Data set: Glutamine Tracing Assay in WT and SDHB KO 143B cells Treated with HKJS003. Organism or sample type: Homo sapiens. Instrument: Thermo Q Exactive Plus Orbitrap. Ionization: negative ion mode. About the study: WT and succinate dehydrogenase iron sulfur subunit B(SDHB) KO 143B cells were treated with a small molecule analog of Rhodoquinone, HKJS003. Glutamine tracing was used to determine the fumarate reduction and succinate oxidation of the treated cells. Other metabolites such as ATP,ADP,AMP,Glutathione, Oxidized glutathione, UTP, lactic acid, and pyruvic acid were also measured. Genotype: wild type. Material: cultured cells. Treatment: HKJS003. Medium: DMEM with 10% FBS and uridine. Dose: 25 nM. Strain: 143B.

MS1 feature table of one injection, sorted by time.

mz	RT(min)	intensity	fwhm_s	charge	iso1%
137.071	15.80	8.6e4	14	-	-
192.088	15.80	8.5e4	20	-	-
201.041	15.80	8.2e4	26	-	-
95.060	15.80	8.1e4	80	-	-
169.061	15.80	6.9e4	10	-	-
154.959	15.80	6.9e4	17	-	-
96.019	15.80	6.7e4	12	-	-
112.998	15.80	5.8e4	12	-	-
244.084	15.87	1.7e5	49	-	-
253.085	15.87	1.4e5	29	1	9
258.100	15.87	9.9e4	49	-	-
93.000	15.87	7.0e4	16	-	-
226.085	15.87	6.4e4	12	-	-
280.096	15.87	6.1e4	32	-	-
183.138	15.87	5.8e4	10	-	-
256.096	15.87	5.7e4	12	-	-
250.085	15.87	5.3e4	9	-	-
151.039	15.92	6.9e4	15	-	-
140.071	15.92	6.2e4	10	-	-
102.988	15.94	6.9e4	13	-	-
169.123	15.94	6.8e4	22	-	-
105.037	15.94	6.6e4	16	-	-
216.853	15.97	7.1e4	29	-	-
125.071	15.99	6.2e4	12	-	-
125.060	15.99	5.4e4	13	-	-
149.071	15.99	5.2e4	6	-	-
221.068	16.06	1.2e5	22	-	-
217.084	16.06	1.1e5	12	-	-
132.031	16.06	1.0e5	15	-	-
106.044	16.06	9.2e4	12	-	-
188.082	16.06	8.7e4	19	-	-
171.031	16.06	7.8e4	15	-	-
168.077	16.06	7.6e4	20	-	-
187.081	16.06	7.6e4	9	-	-
192.089	16.06	7.4e4	12	-	-
123.067	16.06	7.0e4	9	-	-
96.019	16.06	7.0e4	6	-	-
165.030	16.06	6.8e4	6	-	-
163.069	16.06	6.1e4	12	-	-
274.095	16.06	5.1e4	6	-	-
